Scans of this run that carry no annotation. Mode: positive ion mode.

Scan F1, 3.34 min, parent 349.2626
m/z:147.080; rel:555,
m/z:158.993; rel:1274,
m/z:175.010; rel:6244,
m/z:186.945; rel:543,
m/z:235.973; rel:645,
m/z:292.998; rel:638,
m/z:303.016; rel:2776,
m/z:304.025; rel:499,
m/z:307.024; rel:557,
m/z:320.956; rel:954,
m/z:322.022; rel:1104,
m/z:330.983; rel:9999,
m/z:332.015; rel:1092,
m/z:332.927; rel:581

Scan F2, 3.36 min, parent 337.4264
m/z:115.122; rel:693,
m/z:143.087; rel:2226,
m/z:189.031; rel:5493,
m/z:190.031; rel:952,
m/z:203.095; rel:732,
m/z:205.058; rel:9999,
m/z:206.077; rel:1819,
m/z:221.046; rel:754,
m/z:231.036; rel:1704,
m/z:232.016; rel:867,
m/z:249.053; rel:2298,
m/z:267.044; rel:8149,
m/z:268.038; rel:1394,
m/z:319.053; rel:462

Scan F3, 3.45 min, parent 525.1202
m/z:327.020; rel:811,
m/z:331.015; rel:385,
m/z:354.978; rel:399,
m/z:410.129; rel:529,
m/z:411.020; rel:9999,
m/z:412.034; rel:2104,
m/z:413.030; rel:3012,
m/z:454.047; rel:355,
m/z:505.996; rel:493,
m/z:507.031; rel:502

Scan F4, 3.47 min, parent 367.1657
m/z:174.983; rel:2600,
m/z:202.098; rel:1826,
m/z:204.074; rel:2409,
m/z:225.178; rel:2551,
m/z:253.148; rel:4292,
m/z:260.897; rel:1940,
m/z:281.866; rel:1837,
m/z:302.991; rel:6244,
m/z:304.138; rel:2690,
m/z:329.997; rel:2138,
m/z:330.985; rel:8915,
m/z:349.186; rel:9999,
m/z:350.060; rel:3481,
m/z:357.366; rel:1850

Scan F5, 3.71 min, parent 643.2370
m/z:333.051; rel:9999,
m/z:333.963; rel:1897,
m/z:531.685; rel:1415,
m/z:544.954; rel:1393,
m/z:580.102; rel:1949,
m/z:580.592; rel:1514,
m/z:596.996; rel:1330,
m/z:597.867; rel:2771,
m/z:598.918; rel:1489,
m/z:609.050; rel:1620,
m/z:611.734; rel:2008,
m/z:623.942; rel:4758,
m/z:624.945; rel:4567,
m/z:625.992; rel:3464

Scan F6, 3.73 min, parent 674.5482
m/z:363.023; rel:6205,
m/z:563.560; rel:2939,
m/z:609.882; rel:2981,
m/z:611.096; rel:3149,
m/z:613.531; rel:2876,
m/z:636.934; rel:2822,
m/z:637.837; rel:4960,
m/z:638.012; rel:3447,
m/z:651.241; rel:3032,
m/z:655.017; rel:6240,
m/z:656.006; rel:9999,
m/z:656.674; rel:4875,
m/z:656.981; rel:6567,
m/z:665.303; rel:2915

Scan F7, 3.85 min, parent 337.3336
m/z:115.021; rel:498,
m/z:143.067; rel:2472,
m/z:144.011; rel:921,
m/z:160.112; rel:417,
m/z:189.013; rel:4890,
m/z:203.019; rel:430,
m/z:205.079; rel:9999,
m/z:206.076; rel:853,
m/z:221.092; rel:757,
m/z:231.031; rel:2937,
m/z:249.031; rel:3005,
m/z:267.033; rel:6323,
m/z:268.041; rel:555,
m/z:319.065; rel:753

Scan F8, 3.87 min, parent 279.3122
m/z:120.008; rel:1846,
m/z:167.054; rel:2793,
m/z:180.018; rel:8212,
m/z:182.075; rel:4004,
m/z:219.034; rel:9999,
m/z:220.018; rel:3303,
m/z:233.996; rel:2534,
m/z:234.969; rel:1687,
m/z:239.898; rel:1922,
m/z:243.164; rel:2068,
m/z:252.263; rel:1918,
m/z:261.060; rel:3056,
m/z:262.084; rel:2483,
m/z:262.991; rel:1642

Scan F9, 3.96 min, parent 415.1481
m/z:133.041; rel:9999,
m/z:177.066; rel:3642,
m/z:221.052; rel:1827,
m/z:278.102; rel:1584,
m/z:293.946; rel:1507,
m/z:313.043; rel:1717,
m/z:327.114; rel:1506,
m/z:353.117; rel:2201,
m/z:358.129; rel:2098,
m/z:367.948; rel:6308,
m/z:368.898; rel:1926,
m/z:371.128; rel:1688,
m/z:396.035; rel:2381,
m/z:397.091; rel:7143

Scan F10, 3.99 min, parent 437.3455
m/z:345.084; rel:4487,
m/z:396.971; rel:5585,
m/z:401.074; rel:4399,
m/z:405.467; rel:4912,
m/z:414.919; rel:7060,
m/z:416.077; rel:8363,
m/z:417.937; rel:7904,
m/z:418.264; rel:9896,
m/z:419.036; rel:9999,
m/z:420.052; rel:6821,
m/z:420.918; rel:5004,
m/z:421.121; rel:6699,
m/z:426.366; rel:5805,
m/z:427.848; rel:4343

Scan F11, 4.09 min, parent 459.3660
m/z:133.112; rel:6044,
m/z:177.061; rel:9999,
m/z:221.047; rel:5844,
m/z:265.044; rel:2335,
m/z:283.154; rel:1542,
m/z:309.146; rel:3054,
m/z:353.174; rel:4880,
m/z:371.157; rel:6030,
m/z:415.221; rel:7270,
m/z:427.915; rel:1810,
m/z:440.121; rel:1803,
m/z:440.982; rel:2184,
m/z:441.255; rel:1871,
m/z:443.116; rel:1509

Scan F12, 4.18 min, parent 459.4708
m/z:133.084; rel:5571,
m/z:177.044; rel:9999,
m/z:327.150; rel:4509,
m/z:367.995; rel:4741,
m/z:371.155; rel:4135,
m/z:399.100; rel:5795,
m/z:414.993; rel:3420,
m/z:424.074; rel:4677,
m/z:430.291; rel:3557,
m/z:439.987; rel:3679,
m/z:441.094; rel:4980,
m/z:442.107; rel:6616,
m/z:443.008; rel:5043,
m/z:451.080; rel:5746

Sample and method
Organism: Fungi
Acquired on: amaZon X
Preparation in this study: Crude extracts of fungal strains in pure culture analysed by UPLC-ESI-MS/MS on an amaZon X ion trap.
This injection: material: crude extract of pure fungal culture; method: UPLC-ESI-MS/MS, amaZon X; setting: root endosphere isolate
Project: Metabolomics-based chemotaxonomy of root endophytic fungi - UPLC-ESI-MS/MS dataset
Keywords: Endophytes, Fungi
